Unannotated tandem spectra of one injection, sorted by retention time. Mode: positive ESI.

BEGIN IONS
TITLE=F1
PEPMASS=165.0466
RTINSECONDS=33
123.0440 100
119.0468 54
147.0427 41
95.0488 23
91.0518 11
148.0473 7
109.0636 7
120.0521 6
141.0499 6
145.9340 5
77.0357 5
105.0466 5
124.0443 5
146.0789 5
END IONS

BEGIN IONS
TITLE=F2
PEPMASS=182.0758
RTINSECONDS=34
136.0752 100
165.0537 95
123.0428 30
119.0482 16
147.0425 11
137.0782 3
91.0530 3
124.0464 3
166.0569 2
END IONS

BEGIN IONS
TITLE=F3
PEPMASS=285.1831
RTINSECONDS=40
154.0818 100
155.0908 20
132.1005 18
270.1122 10
261.9921 9
141.1122 7
212.9911 6
134.1057 5
257.0419 5
258.0238 5
266.1172 5
110.0691 5
83.0851 4
252.1011 4
END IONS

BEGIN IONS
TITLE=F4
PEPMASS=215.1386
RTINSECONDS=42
215.1408 100
127.0488 14
209.0640 9
140.9981 6
201.0158 6
121.0658 6
144.0339 6
171.0320 6
116.0678 5
190.0455 5
198.1554 5
84.9584 5
90.9768 5
147.1103 4
END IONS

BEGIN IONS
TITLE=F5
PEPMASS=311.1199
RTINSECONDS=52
136.0752 100
311.1239 54
148.0691 14
119.0484 14
137.0793 11
140.9806 11
144.9794 11
102.0563 11
244.0257 11
140.0031 9
246.0278 9
300.1662 9
168.0389 8
172.9534 8
END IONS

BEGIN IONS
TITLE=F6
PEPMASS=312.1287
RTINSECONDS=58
136.0751 100
276.0926 14
84.0463 8
231.0735 7
253.0487 7
118.0677 6
148.0633 6
119.0462 5
265.1964 5
266.0612 5
212.0200 5
238.9951 4
88.0216 4
223.1615 4
END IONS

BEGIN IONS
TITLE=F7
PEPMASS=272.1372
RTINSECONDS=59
212.1030 100
166.0983 33
213.1099 22
229.1281 13
203.0323 11
175.1190 8
186.1309 7
132.0970 7
158.0430 7
254.9689 6
100.0477 6
198.1580 5
145.9979 5
167.1005 5
END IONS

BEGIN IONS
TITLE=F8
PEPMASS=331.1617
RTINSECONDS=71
166.0849 100
120.0798 77
121.0831 14
167.0891 13
147.1098 7
168.0890 4
305.8804 4
149.1396 4
149.0656 3
165.9047 3
137.1307 3
260.8802 2
267.0388 2
272.0208 2
END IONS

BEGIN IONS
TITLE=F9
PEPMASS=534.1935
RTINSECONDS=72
369.1156 100
387.1224 29
240.0553 18
532.3087 11
204.0323 11
89.0581 10
176.0415 10
231.0584 10
372.1226 9
120.0828 9
84.0809 8
166.0875 8
178.0545 8
160.0422 7
END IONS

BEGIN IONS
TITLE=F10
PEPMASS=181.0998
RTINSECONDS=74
181.0967 100
163.0850 61
141.9613 11
130.0954 10
159.9736 8
84.0489 8
163.9442 7
101.0668 6
115.9770 5
121.0334 5
163.0268 5
158.9710 4
END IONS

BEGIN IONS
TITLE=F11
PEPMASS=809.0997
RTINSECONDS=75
644.0135 100
188.0661 47
475.6566 12
553.0934 11
476.1425 10
559.6567 10
123.0557 10
256.0804 10
480.1176 10
484.6508 10
564.1227 10
175.0277 9
561.6008 9
248.1382 9
END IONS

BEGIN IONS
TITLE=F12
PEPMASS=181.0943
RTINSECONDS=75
181.0968 100
163.0842 43
97.9692 14
157.9779 9
164.0915 7
135.0194 6
159.9601 5
165.1000 5
141.9626 4
147.0508 4
84.9600 3
167.0179 3
169.0948 3
END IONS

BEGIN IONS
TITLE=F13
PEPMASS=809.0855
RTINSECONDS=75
644.0110 100
188.0661 27
253.0969 20
645.0228 20
432.6906 12
502.5595 11
373.0667 11
564.1442 11
630.6569 11
475.0404 10
546.0514 10
645.6203 10
440.0693 9
643.0917 9
END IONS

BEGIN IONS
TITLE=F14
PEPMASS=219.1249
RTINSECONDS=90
132.1017 100
173.1264 64
86.0946 58
112.9896 45
84.0414 24
84.9598 23
205.0128 23
200.8783 22
195.9720 21
207.0833 21
177.0067 17
185.0115 15
174.1388 12
200.0235 12
END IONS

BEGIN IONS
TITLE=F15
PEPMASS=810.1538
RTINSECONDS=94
622.0252 100
623.0331 21
554.7142 10
143.1201 9
269.9325 9
189.1229 9
478.1147 8
478.9742 7
622.1342 7
460.0781 7
760.7357 7
688.1743 6
253.1310 6
807.8173 6
END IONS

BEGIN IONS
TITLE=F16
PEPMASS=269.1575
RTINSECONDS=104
110.0702 100
178.1339 52
223.1531 39
251.1510 39
224.1567 28
235.9418 28
121.0634 22
156.0777 21
111.0719 20
251.1084 20
259.9723 19
93.0531 18
190.0717 18
252.1427 18
END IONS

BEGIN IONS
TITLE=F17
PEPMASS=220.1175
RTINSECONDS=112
220.1203 100
90.0547 68
202.1050 37
184.0974 34
126.0796 11
163.0336 10
158.1211 10
150.9515 9
159.1205 9
166.0664 9
203.1123 8
208.0768 8
128.0693 7
185.1033 7
END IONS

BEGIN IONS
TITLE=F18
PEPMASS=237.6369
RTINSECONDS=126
120.0810 100
84.0789 17
95.0525 13
199.1195 12
143.1163 11
155.9813 9
78.9795 9
175.1200 9
232.1488 9
212.9523 8
136.0750 8
198.0926 8
162.1418 8
102.0522 7
END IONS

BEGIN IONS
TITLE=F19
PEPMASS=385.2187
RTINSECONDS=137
385.2193 100
268.1388 19
286.1512 18
187.1097 13
116.0686 9
178.0905 7
240.0968 7
223.1116 6
211.1576 6
185.1039 6
383.2119 6
173.0292 5
327.1911 5
313.2064 5
END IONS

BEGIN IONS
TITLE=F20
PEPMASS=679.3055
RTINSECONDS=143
679.3060 100
348.1658 38
110.0716 15
349.1722 12
332.1416 12
320.1690 11
235.1226 8
321.1814 8
560.2580 7
247.2662 5
660.7998 5
158.0843 4
280.0569 4
677.3400 4
END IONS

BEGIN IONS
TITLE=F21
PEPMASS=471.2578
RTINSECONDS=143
215.1391 100
471.2572 33
129.1010 25
216.1418 16
257.1196 14
229.1294 13
230.1358 12
141.0659 11
244.1326 11
186.0815 10
104.9960 9
199.0708 9
344.1911 9
440.2084 9
END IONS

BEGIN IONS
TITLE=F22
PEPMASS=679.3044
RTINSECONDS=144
679.3048 100
348.1670 31
320.1723 6
349.1718 6
110.0698 5
560.2496 5
332.1453 4
676.3091 3
445.2115 3
213.0863 2
314.1287 2
622.0268 2
111.0701 2
185.0925 2
END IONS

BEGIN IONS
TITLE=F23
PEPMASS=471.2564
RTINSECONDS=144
215.1382 100
471.2552 37
257.1280 21
229.1309 14
186.0858 12
216.1428 9
129.0684 9
469.1591 6
110.0713 5
469.2004 5
469.2345 5
155.0827 5
173.0930 4
468.1996 4
END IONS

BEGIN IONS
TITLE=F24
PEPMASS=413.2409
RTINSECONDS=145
413.2420 100
312.1895 58
215.1358 53
171.1129 45
199.1064 34
172.1174 16
118.0858 13
272.1599 12
292.1013 9
133.0713 8
169.1553 8
411.1870 8
270.1239 8
244.1274 8
END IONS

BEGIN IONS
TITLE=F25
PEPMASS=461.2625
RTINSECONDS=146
461.2576 100
231.0975 86
86.0961 73
249.1078 71
185.1644 69
110.0729 58
126.0898 51
348.1689 50
213.1585 45
215.1395 34
213.0866 29
189.1245 27
366.1749 27
343.1571 26
END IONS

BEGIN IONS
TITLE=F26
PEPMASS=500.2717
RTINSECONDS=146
500.2718 100
129.1019 36
240.1362 26
369.1721 14
243.1295 11
197.1303 8
351.1625 8
222.1238 7
195.1127 7
84.0809 7
187.0720 6
358.6618 6
147.1125 6
260.1308 6
END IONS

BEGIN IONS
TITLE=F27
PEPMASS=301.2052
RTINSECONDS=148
283.1754 100
133.0854 31
89.0591 25
177.1116 14
284.1769 13
195.1248 3
221.1392 3
239.1469 3
90.0628 2
END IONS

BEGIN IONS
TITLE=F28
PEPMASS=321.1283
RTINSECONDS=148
319.1366 100
321.1312 13
261.1307 9
262.1292 2
END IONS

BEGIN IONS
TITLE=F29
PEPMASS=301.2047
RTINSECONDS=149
283.1754 100
133.0851 30
89.0595 26
177.1119 15
284.1786 15
134.0871 4
239.1485 4
86.0957 3
195.1244 3
285.1808 3
END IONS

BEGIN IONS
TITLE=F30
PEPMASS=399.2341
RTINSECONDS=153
399.2332 100
286.1501 22
287.1526 11
268.1417 9
115.0830 6
269.1277 5
215.1368 5
187.1083 5
252.1045 4
181.0950 4
229.1516 4
209.0931 4
129.1026 3
182.0990 3
END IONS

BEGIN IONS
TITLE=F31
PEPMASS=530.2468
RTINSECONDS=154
528.2760 100
425.1995 61
86.0947 34
312.1154 25
325.1922 21
530.2498 20
397.2159 18
217.1206 15
102.0520 15
272.1942 14
155.0831 12
527.2473 12
327.0868 11
514.2405 11
END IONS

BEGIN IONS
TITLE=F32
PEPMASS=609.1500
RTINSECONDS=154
609.1544 100
499.1308 34
545.1313 29
563.1487 23
471.1373 20
527.1332 14
472.1391 13
546.1356 11
564.1520 11
517.1422 11
453.1472 9
547.1353 9
607.2648 9
501.1418 8
END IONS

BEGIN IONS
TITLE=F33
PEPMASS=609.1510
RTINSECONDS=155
609.1528 100
545.1370 35
527.1267 24
528.1254 21
471.1310 20
499.1347 16
563.1377 13
361.1310 11
517.1452 10
546.1357 9
376.1898 8
519.1470 7
607.1658 7
544.1349 7
END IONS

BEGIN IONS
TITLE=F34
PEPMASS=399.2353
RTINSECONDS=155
399.2341 100
286.1519 32
209.0905 10
287.1526 8
215.1385 6
86.0971 6
268.1443 6
251.1133 4
229.1516 4
269.1232 3
213.1232 3
226.1124 3
154.0569 3
113.0691 3
END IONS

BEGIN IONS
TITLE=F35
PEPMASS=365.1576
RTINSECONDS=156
363.1629 100
365.1569 21
305.1581 9
306.1629 2
END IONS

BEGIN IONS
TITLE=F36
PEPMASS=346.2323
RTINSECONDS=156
327.2017 100
133.0853 43
89.0591 36
328.2039 30
177.1117 18
344.2278 7
329.2062 5
221.1369 4
134.0891 4
239.1492 3
283.1734 3
178.1133 3
86.0958 3
90.0627 2
END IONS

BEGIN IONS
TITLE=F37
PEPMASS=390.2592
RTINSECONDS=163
371.2275 100
133.0856 35
89.0591 34
372.2308 22
177.1123 17
388.2547 15
221.1389 5
373.2349 5
327.2022 4
283.1747 3
134.0880 2
END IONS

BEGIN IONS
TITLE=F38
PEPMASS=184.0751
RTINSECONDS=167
184.0757 100
113.9631 4
97.9682 4
166.0636 4
167.0730 3
154.0643 3
155.0700 3
159.9663 3
172.0277 2
125.0630 2
131.9725 2
157.9732 2
168.0721 2
87.0985 1
END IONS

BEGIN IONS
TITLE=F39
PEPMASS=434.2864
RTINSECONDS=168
415.2543 100
133.0854 38
89.0590 37
432.2802 29
416.2577 21
177.1119 20
221.1385 6
417.2586 5
371.2285 4
327.2026 3
265.1667 3
434.2880 2
134.0903 2
END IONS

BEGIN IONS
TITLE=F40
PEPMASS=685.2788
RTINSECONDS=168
415.2543 100
133.0856 21
416.2563 20
89.0586 16
177.1109 9
271.0297 8
156.0080 5
221.1365 2
END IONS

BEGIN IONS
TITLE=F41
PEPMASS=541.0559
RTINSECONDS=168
271.0318 100
156.0100 34
272.0339 16
273.0287 8
227.1036 7
539.2575 4
215.1404 4
173.1257 3
415.2538 3
92.0520 3
229.0705 3
229.1058 3
184.0767 2
538.2596 2
END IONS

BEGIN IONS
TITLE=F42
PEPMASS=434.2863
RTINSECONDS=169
415.2535 100
133.0854 42
89.0592 33
432.2805 32
416.2571 22
177.1115 17
221.1379 6
417.2606 5
371.2267 3
327.2021 3
265.1651 2
309.1901 2
434.2888 2
134.0873 2
END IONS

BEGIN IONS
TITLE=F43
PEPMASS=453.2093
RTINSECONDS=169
451.2146 100
453.2101 52
393.2110 14
394.2092 3
END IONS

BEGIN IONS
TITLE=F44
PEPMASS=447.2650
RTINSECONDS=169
429.2323 100
103.0375 47
133.0846 36
89.0585 26
430.2350 25
177.1112 16
393.2110 15
147.0663 14
235.1161 11
191.0900 10
383.2287 10
447.2589 9
87.0424 8
221.1392 7
END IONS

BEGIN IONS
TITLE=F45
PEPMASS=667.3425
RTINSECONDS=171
230.1131 100
325.1553 27
231.1176 21
667.3404 21
297.1589 20
438.2330 15
569.3091 15
343.1931 10
570.3220 9
298.1638 9
136.0772 7
166.0895 7
558.0113 6
439.2409 6
END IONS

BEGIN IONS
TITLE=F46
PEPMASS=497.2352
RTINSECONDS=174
497.2353 100
495.2411 7
495.1869 2
382.2102 2
120.0754 2
354.6688 2
203.1086 1
390.2037 1
437.2319 1
260.1856 1
185.0912 1
495.3322 1
130.0823 1
412.2193 1
END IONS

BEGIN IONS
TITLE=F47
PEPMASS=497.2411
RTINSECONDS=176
495.2414 100
437.2350 11
497.2402 9
END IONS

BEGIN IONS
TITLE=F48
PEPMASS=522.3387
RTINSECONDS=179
503.3062 100
520.3332 94
133.0853 36
89.0590 31
504.3093 24
177.1122 19
221.1378 8
505.3105 5
522.3362 4
265.1642 3
459.2801 3
87.0436 3
309.1922 2
134.0892 2
END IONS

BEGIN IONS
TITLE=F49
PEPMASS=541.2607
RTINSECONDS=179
541.2595 100
120.0788 5
215.1382 3
205.0979 2
539.2772 2
471.4234 2
376.1659 2
539.2313 2
271.1236 2
494.1680 2
165.1015 1
201.0581 1
419.4106 1
218.1194 1
END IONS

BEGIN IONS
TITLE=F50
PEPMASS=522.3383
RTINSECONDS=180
503.3067 100
520.3334 98
133.0854 34
89.0588 30
504.3095 21
177.1116 21
221.1371 8
505.3107 5
522.3386 5
265.1650 4
459.2801 4
309.1909 3
87.0432 2
134.0884 2
END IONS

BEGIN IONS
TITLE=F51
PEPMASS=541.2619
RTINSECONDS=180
541.2628 100
539.2644 25
481.2578 4
166.0875 3
223.1103 2
526.2869 2
538.2693 2
422.1354 1
120.0803 1
121.0948 1
215.1392 1
145.8931 1
412.1515 1
274.1196 1
END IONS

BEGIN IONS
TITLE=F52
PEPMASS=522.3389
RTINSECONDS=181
503.3071 100
520.3337 94
133.0850 49
89.0590 44
504.3104 29
177.1119 19
221.1383 8
505.3151 6
522.3383 4
178.1164 3
265.1665 3
309.1895 3
415.2509 3
459.2831 3
END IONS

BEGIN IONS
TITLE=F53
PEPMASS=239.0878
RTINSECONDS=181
239.0866 100
110.0702 16
84.0803 13
190.9676 12
208.1201 9
181.1188 8
86.0949 8
178.9897 7
198.0449 7
179.0862 7
231.1612 7
224.1759 6
225.1195 6
END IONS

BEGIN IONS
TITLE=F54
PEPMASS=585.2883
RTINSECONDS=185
585.2903 100
229.1556 5
357.1786 5
120.0808 4
215.1363 3
582.2796 3
302.1646 2
471.2473 2
466.7665 2
243.1270 2
567.3095 2
241.9498 2
384.6981 2
532.2023 2
END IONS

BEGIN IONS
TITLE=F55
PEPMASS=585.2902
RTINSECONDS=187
583.2947 100
585.2949 15
525.2870 14
526.2920 4
END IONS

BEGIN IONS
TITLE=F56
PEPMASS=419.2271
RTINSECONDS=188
215.1401 100
263.1381 44
216.1441 27
120.0816 24
419.2307 22
86.0958 19
247.1310 11
400.2570 10
364.2189 9
129.1005 8
199.1777 8
130.0482 8
197.1244 8
404.2187 8
END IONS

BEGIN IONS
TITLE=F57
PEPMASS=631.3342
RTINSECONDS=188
631.3400 100
231.0989 48
242.1497 44
259.0908 34
197.1237 33
373.2503 32
500.2356 32
354.1666 30
260.1578 22
501.2336 21
243.1287 20
213.0848 18
86.0944 17
300.1603 15
END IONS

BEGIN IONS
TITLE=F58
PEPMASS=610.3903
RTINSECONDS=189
608.3852 100
591.3589 44
133.0853 21
89.0591 19
592.3618 13
177.1114 11
610.3911 7
593.3630 3
221.1371 3
265.1634 2
END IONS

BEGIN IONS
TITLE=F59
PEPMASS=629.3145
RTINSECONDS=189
629.3149 100
627.3199 7
86.0961 3
396.1780 3
626.3511 3
382.6972 3
263.1460 3
372.1751 3
242.0823 2
277.1049 2
371.1949 2
525.0779 2
253.0138 2
260.1579 2
END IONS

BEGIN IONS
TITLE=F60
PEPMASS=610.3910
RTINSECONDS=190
608.3852 100
591.3581 47
133.0854 20
89.0591 18
592.3610 13
177.1117 9
610.3890 6
221.1379 4
593.3650 3
87.0437 3
END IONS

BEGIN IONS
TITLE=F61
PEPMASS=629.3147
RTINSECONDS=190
627.3185 100
629.3179 54
569.3110 11
570.3196 3
627.2260 3
END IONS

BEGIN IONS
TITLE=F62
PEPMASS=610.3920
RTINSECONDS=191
608.3860 100
591.3588 47
133.0849 34
89.0590 27
592.3641 14
177.1120 13
610.3928 8
221.1369 6
593.3605 4
397.2399 2
175.0979 2
90.0629 2
END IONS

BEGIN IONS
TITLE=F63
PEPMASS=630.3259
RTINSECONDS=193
627.3212 100
630.3265 70
416.1902 27
215.1376 26
388.1982 22
628.3238 20
89.0602 19
172.1075 16
269.1247 14
417.1966 13
133.0843 13
569.3130 12
155.0809 11
212.1030 7
END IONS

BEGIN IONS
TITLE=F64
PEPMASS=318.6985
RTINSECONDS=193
89.0590 100
133.0856 89
102.0672 29
177.1108 26
124.0800 23
155.0984 23
146.0927 13
80.0535 11
111.0735 7
134.0897 7
159.0930 6
199.1304 4
301.1614 4
283.1757 3
END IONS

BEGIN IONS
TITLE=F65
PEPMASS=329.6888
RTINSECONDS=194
89.0586 100
166.0896 60
144.0767 59
133.0852 59
188.1048 38
177.1102 37
221.1429 20
110.0755 12
90.0628 10
254.1415 10
222.1396 10
134.0861 9
232.1251 9
153.0838 9
END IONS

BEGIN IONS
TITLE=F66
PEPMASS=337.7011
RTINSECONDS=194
89.0594 100
133.0848 73
166.0870 70
329.1838 60
188.1048 58
144.0737 57
205.0905 41
221.1379 35
177.1067 29
86.0941 29
210.1191 27
189.0426 26
277.0980 23
120.0779 22
END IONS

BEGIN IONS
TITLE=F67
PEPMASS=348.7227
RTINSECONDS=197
89.0592 100
133.0849 81
177.1112 54
155.0997 27
340.2121 16
199.1252 14
221.1397 12
166.0860 9
188.1024 9
102.0677 8
243.1494 8
80.0533 8
90.0618 7
144.0747 7
END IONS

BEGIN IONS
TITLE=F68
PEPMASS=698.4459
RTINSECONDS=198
696.4382 100
133.0853 30
679.4103 26
89.0588 25
680.4141 13
177.1111 11
698.4448 8
221.1400 4
681.4097 3
END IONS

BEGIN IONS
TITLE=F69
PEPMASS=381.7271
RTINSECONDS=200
89.0592 100
166.0895 51
133.0851 51
373.2151 48
188.1015 36
144.0770 32
177.1125 31
210.1172 23
232.1299 19
221.1393 19
254.1418 12
362.7269 12
362.2228 10
373.7181 8
END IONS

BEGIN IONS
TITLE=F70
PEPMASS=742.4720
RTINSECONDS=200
740.4622 100
89.0592 28
133.0846 23
723.4344 18
742.4691 9
177.1120 8
724.4378 7
131.0726 3
87.0420 3
107.0689 2
221.1382 2
END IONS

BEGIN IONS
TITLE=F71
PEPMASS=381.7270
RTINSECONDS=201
89.0593 100
133.0839 80
373.2151 78
166.0910 62
188.1032 47
144.0763 43
177.1130 32
210.1149 31
362.7263 22
254.1433 21
373.7192 18
232.1292 17
265.1637 14
362.2225 13
END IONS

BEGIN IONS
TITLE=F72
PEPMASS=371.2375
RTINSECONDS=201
133.0854 100
89.0589 83
177.1111 53
155.0995 38
144.0771 27
221.1376 18
124.0807 16
188.1047 15
166.0892 13
80.0537 11
243.1547 10
134.0875 9
210.1228 8
120.0790 8
END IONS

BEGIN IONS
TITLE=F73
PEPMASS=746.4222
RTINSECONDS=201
746.4261 100
742.4712 4
229.1190 3
391.2184 2
490.1561 2
743.3391 2
204.0863 2
743.4813 2
645.1578 2
496.2396 2
744.2834 2
603.8628 2
743.0820 2
744.8867 2
END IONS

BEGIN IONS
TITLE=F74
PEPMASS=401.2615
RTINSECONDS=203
89.0591 100
133.0849 94
384.2372 64
395.2282 60
166.0907 49
177.1108 48
188.1029 37
243.1530 35
221.1370 32
210.1155 28
199.1237 22
392.7474 20
254.1424 19
232.1297 19
END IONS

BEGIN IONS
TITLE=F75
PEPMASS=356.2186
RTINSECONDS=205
132.1027 100
86.0954 59
197.1265 43
225.1262 17
198.1315 9
133.1040 9
199.1793 8
227.1791 7
87.0982 6
102.0577 4
199.1328 4
338.2056 4
245.1844 4
350.8472 3
END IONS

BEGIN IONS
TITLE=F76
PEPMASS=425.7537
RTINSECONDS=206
89.0591 100
133.0847 94
166.0907 63
417.2415 60
177.1124 51
188.1034 44
144.0763 43
210.1169 35
406.2502 26
254.1435 26
232.1277 24
221.1381 23
417.7454 21
414.7569 13
END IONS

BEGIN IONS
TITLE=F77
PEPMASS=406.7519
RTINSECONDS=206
89.0588 100
133.0855 82
177.1123 54
155.0983 37
221.1393 27
102.0669 22
80.0538 17
124.0804 17
199.1239 12
134.0892 9
146.0929 6
131.0687 5
168.1053 5
243.1485 5
END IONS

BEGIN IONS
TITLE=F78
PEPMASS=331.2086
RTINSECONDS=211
331.2100 100
329.1913 12
307.2073 3
295.2186 3
189.0809 2
205.1057 2
229.0598 2
213.1068 2
230.0870 2
311.1289 2
84.0812 2
269.1411 2
329.1532 2
118.0830 2
END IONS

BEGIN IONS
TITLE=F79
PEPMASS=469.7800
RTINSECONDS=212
133.0849 100
89.0583 77
461.2654 73
177.1097 56
166.0892 36
188.1040 36
210.1154 30
458.7866 30
461.7681 27
144.0762 25
232.1299 22
221.1403 18
276.1578 17
254.1429 16
END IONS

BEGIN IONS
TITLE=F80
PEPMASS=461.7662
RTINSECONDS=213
133.0849 100
89.0587 85
177.1127 42
188.1044 35
166.0882 30
144.0748 21
210.1165 16
254.1406 15
155.0987 14
261.1379 13
103.0344 11
90.0625 10
134.0886 10
235.1201 9
END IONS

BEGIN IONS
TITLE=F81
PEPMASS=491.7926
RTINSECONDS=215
133.0855 100
89.0594 96
483.2806 69
177.1115 38
210.1150 38
483.7811 37
166.0917 31
188.1035 30
144.0792 28
221.1388 24
232.1319 22
276.1589 21
193.0496 19
480.8007 18
END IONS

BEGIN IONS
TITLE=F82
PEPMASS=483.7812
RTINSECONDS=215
133.0853 100
89.0593 100
166.0909 35
177.1111 35
144.0788 28
188.1022 21
221.1403 14
265.1620 13
210.1171 12
481.2565 11
199.1251 10
254.1428 10
134.0859 10
243.1539 9
END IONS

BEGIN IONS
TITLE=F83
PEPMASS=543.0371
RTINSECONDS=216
355.9713 100
293.9858 47
357.9695 46
266.0095 44
356.9739 40
543.0363 37
311.9965 32
268.0119 20
295.9881 18
276.0068 16
314.0004 13
358.9716 13
265.0012 11
191.9514 8
END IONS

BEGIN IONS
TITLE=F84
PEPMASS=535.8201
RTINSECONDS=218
133.0843 100
89.0589 80
535.8185 56
527.3066 47
177.1133 33
166.0910 26
527.8126 25
188.1029 25
232.1291 22
525.3273 20
524.8294 19
254.1445 16
144.0771 16
210.1143 13
END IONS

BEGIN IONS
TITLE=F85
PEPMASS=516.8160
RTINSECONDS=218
133.0853 100
89.0593 72
177.1130 69
221.1376 32
155.0993 17
199.1266 16
243.1518 13
124.0793 13
102.0684 12
87.0422 11
146.0931 9
90.0637 7
514.3036 6
193.0507 5
END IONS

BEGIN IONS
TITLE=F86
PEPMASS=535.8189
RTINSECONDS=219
89.0584 100
527.3107 64
535.8188 63
193.0496 62
133.0856 60
177.1107 46
527.8113 43
525.3307 28
188.1034 25
210.1165 22
524.8309 21
166.0909 20
232.1288 18
519.2408 18
END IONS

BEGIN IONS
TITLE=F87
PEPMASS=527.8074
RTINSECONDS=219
133.0853 100
89.0588 89
177.1116 54
210.1155 29
166.0892 25
221.1375 23
525.2952 18
80.0543 17
155.1010 16
102.0671 16
188.1041 15
232.1279 15
134.0887 14
144.0743 13
END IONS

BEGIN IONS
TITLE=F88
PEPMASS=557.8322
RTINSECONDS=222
133.0856 100
549.3160 79
557.8242 74
89.0590 66
177.1109 43
549.8228 43
188.1035 31
210.1139 28
546.8395 28
232.1306 27
550.3220 24
144.0772 20
555.3514 18
276.1563 17
END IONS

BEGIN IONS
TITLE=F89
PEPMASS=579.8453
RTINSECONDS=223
133.0857 100
579.8468 81
571.3339 62
89.0588 58
193.0491 55
571.8364 45
177.1117 39
144.0768 32
568.8563 32
563.2700 27
232.1297 22
221.1389 21
572.3361 17
210.1151 14
END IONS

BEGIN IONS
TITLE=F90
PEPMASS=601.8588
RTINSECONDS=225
601.8613 100
89.0592 63
133.0849 62
593.3497 54
177.1121 40
593.8452 27
590.8674 22
591.3729 20
599.3872 19
599.8847 18
144.0768 17
254.1436 15
232.1300 15
599.2347 12
END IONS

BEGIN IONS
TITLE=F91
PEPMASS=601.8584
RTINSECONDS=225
601.8582 100
133.0856 91
89.0590 86
593.3436 43
177.1104 37
593.8508 37
144.0765 27
221.1373 26
590.8705 24
594.3501 23
166.0895 21
599.3776 20
124.0790 15
591.3735 13
END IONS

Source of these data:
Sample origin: Homo sapiens
Mass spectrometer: maXis impact HD
Preparation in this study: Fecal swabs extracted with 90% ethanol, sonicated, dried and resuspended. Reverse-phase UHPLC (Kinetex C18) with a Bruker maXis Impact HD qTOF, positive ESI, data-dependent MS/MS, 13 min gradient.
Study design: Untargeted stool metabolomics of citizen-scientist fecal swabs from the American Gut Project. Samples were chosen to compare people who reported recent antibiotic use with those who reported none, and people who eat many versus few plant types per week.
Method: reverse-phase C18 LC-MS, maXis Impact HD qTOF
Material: stool (fecal swab)
Extract: 90% ethanol-water
Project: American Gut Phase 1 - Metabolomics
